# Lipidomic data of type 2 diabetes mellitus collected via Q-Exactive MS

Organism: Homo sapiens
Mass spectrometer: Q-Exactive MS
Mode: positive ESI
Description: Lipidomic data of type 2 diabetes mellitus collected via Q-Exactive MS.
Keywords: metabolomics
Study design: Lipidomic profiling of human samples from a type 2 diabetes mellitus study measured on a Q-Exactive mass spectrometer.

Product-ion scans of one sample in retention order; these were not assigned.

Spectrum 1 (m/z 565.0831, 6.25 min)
195.036 100
116.968 59
371.054 57
329.007 9
89.060 8
310.997 6
268.949 6
159.014 3
133.086 3

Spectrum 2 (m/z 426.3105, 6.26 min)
390.334 100
426.310 37
391.334 12
376.318 6
390.283 3

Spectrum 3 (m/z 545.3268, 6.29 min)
217.018 100
443.251 11
351.299 9
116.968 9
195.036 9
469.329 8
104.107 3
59.061 3

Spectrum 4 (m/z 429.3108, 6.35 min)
390.334 100
391.337 53
429.311 24
392.340 16
165.091 8
376.318 7
377.322 5

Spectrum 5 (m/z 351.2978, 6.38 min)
83.022 100
351.297 59
324.150 41
268.299 24
291.265 13
281.131 10
123.024 8
92.020 8
311.304 6
171.120 6
191.098 6
162.071 5
83.061 5
83.086 4

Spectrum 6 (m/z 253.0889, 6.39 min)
59.061 100
116.968 50
108.927 42
195.036 39
168.984 23
132.963 13
126.937 6
150.956 5

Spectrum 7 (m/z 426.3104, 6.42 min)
390.334 100
426.310 41
391.337 11
376.319 7

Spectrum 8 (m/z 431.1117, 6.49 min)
116.968 100
195.036 88
237.083 69
92.022 12
174.149 9
134.978 7
59.061 7
152.989 4
81.070 3
268.300 3

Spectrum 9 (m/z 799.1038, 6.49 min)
217.018 100
411.046 29
184.073 15

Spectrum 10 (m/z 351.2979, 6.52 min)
83.022 100
351.298 64
268.299 21
324.151 19
291.265 18
311.306 7
281.132 6
123.024 4
179.097 3
171.120 3

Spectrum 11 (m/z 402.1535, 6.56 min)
374.147 100
402.154 19
70.053 18
241.095 17
83.061 14
59.061 13
375.149 11
212.068 7
188.069 7
257.090 6
216.063 6
173.021 6
92.021 6
69.045 5

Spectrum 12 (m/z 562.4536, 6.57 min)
195.036 100
116.968 95
237.083 90
326.378 39
368.425 18
134.979 8

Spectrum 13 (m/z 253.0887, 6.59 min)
59.061 100
116.968 51
195.036 43
108.927 37
168.984 28
132.963 12
126.937 6

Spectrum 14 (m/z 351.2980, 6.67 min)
83.022 100
351.298 60
324.150 30
268.299 29
291.266 20
311.306 9
281.132 6
123.024 6
83.086 5
191.098 4
70.066 4
69.070 4
150.071 4

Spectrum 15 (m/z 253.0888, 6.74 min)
59.061 100
195.036 48
116.968 40
108.927 34
168.984 21
132.963 7
126.937 6
150.956 5
193.003 4

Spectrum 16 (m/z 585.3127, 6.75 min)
195.036 100
116.968 69
361.231 22
299.139 4

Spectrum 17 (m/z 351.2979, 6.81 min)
83.022 100
351.298 73
291.265 22
268.299 6
324.151 4

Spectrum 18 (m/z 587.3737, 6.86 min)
217.018 100
195.036 22
393.345 20
393.036 18
116.968 16
59.061 13
196.039 6

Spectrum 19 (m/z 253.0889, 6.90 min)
59.061 100
116.968 50
195.036 43
108.927 25
168.984 21
132.963 8
126.937 5
95.086 4
81.070 4
92.019 3

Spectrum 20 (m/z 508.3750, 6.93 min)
168.077 100
228.097 49
508.374 48
92.021 7
223.052 5
81.070 4
141.065 4

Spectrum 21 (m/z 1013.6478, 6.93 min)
643.291 100
393.344 28
644.294 13
393.036 11
217.018 7
394.440 4

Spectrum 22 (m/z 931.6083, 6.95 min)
621.310 100
268.299 58
223.051 35
509.185 19
279.114 13
622.313 12
311.305 12
453.122 11
147.117 10
433.154 9
565.247 8
271.205 7
215.143 6
241.062 6

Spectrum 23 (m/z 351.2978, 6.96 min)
83.022 100
351.298 56
291.266 17
324.151 6
268.300 4

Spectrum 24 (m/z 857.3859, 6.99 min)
116.968 100
195.036 100
237.083 90
134.979 10
184.073 10
152.989 5
236.168 4
238.086 3

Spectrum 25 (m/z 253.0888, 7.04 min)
59.061 100
116.968 44
195.036 40
108.927 17
168.984 11
132.963 6

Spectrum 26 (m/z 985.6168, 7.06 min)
643.292 100
644.295 12
365.313 11

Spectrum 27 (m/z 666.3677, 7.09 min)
621.310 100
223.052 27
666.368 25
622.313 17
57.071 16
509.186 15
147.117 13
279.114 12
433.154 12
453.123 8
271.205 7
565.245 6
215.143 5
83.050 5

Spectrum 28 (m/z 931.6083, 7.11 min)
621.310 100
268.299 51
223.051 28
509.185 18
279.114 12
622.313 12
311.306 11
453.122 9
147.117 9
433.153 8
565.247 8
271.205 7
335.177 6
215.143 5

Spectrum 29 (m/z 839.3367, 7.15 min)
645.307 100
217.018 41
184.073 15
646.312 12
165.031 7
353.188 4

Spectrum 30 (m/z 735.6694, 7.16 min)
393.344 100
365.313 44
394.348 11
393.296 10
366.318 7
254.247 3
